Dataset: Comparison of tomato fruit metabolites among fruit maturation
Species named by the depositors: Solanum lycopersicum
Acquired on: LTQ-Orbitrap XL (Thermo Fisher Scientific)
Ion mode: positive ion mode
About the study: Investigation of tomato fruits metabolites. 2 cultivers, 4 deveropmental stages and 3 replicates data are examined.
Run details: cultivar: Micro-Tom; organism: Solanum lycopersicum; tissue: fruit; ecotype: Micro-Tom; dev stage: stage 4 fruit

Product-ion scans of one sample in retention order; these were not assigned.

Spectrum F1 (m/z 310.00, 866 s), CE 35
strong (>30%): 309.65
weak (<5%): 140.87 169.84 188.01 188.98 202.06 246.91 251.86 256.71 263.81 273.88 282.05 289.95 291.80 292.82 299.88 300.87

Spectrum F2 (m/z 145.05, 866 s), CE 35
strong (>30%): 96.88 100.90

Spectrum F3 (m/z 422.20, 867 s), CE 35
strong (>30%): 242.50
medium (5-30%): 224.64 404.29 421.87
weak (<5%): 206.77 259.87 403.40

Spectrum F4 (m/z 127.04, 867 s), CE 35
strong (>30%): 126.69
weak (<5%): 116.95

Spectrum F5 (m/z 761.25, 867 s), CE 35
strong (>30%): 580.70 598.68
medium (5-30%): 562.82 640.64 724.76 742.71
weak (<5%): 478.91 622.60 742.06

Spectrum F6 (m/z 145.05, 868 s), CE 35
strong (>30%): 144.62

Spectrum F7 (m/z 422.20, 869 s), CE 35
strong (>30%): 242.54
medium (5-30%): 224.60 259.72 404.18
weak (<5%): 206.71 403.41

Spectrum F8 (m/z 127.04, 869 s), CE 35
strong (>30%): 126.72
weak (<5%): 114.96

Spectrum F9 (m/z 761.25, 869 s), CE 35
strong (>30%): 580.78 598.68
medium (5-30%): 562.89 640.63 742.69
weak (<5%): 478.64

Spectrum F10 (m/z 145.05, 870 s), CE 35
strong (>30%): 144.66

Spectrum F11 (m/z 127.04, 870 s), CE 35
strong (>30%): 126.61

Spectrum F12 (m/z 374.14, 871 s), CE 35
strong (>30%): 338.80
medium (5-30%): 320.66 338.17

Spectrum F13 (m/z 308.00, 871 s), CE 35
strong (>30%): 307.64
weak (<5%): 124.88 176.80 177.88 194.85 215.11 226.77 239.73 248.84 249.76 260.87 262.32 262.96 271.88 276.70 279.86 280.80 290.20 290.82 298.84

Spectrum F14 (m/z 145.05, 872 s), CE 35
strong (>30%): 144.66

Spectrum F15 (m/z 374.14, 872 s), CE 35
strong (>30%): 338.67

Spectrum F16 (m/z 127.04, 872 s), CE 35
strong (>30%): 123.93

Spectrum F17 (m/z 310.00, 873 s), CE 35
strong (>30%): 309.63
weak (<5%): 144.95 154.84 159.93 180.81 233.97 246.19 249.78 251.98 252.82 256.76 263.71 264.72 273.89 274.84 279.79 281.70 284.06 287.81 291.80 292.84 296.82 300.90

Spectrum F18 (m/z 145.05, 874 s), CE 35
strong (>30%): 133.92
medium (5-30%): 142.84

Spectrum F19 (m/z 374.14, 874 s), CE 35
strong (>30%): 338.62

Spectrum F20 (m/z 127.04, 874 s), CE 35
strong (>30%): 126.62

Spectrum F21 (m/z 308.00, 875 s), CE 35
strong (>30%): 307.65
weak (<5%): 168.85 184.02 197.03 203.83 208.76 217.96 233.81 244.91 248.79 261.72 262.80 272.21 272.97 279.75 284.93 289.80 290.78 298.90

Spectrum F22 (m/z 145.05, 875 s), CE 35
strong (>30%): 144.62

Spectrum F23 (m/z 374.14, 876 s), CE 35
strong (>30%): 338.64
medium (5-30%): 320.70

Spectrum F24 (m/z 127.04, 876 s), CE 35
strong (>30%): 126.69

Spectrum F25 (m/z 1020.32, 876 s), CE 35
strong (>30%): 678.51 839.76 840.42 1002.18
medium (5-30%): 516.57 838.37 1001.45
weak (<5%): 325.01 486.74 499.03 841.11 888.86 932.48 973.51 1000.01

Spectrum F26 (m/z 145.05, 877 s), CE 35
strong (>30%): 144.59

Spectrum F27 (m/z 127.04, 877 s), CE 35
strong (>30%): 98.86

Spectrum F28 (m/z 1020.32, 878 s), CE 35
strong (>30%): 678.38 839.93 840.55 1001.75 1002.55
medium (5-30%): 516.37 810.37 1000.37
weak (<5%): 486.36 695.71 838.24 938.75 1020.65

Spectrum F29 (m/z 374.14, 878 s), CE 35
strong (>30%): 338.62
medium (5-30%): 320.77 356.82

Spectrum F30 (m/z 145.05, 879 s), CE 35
strong (>30%): 144.77
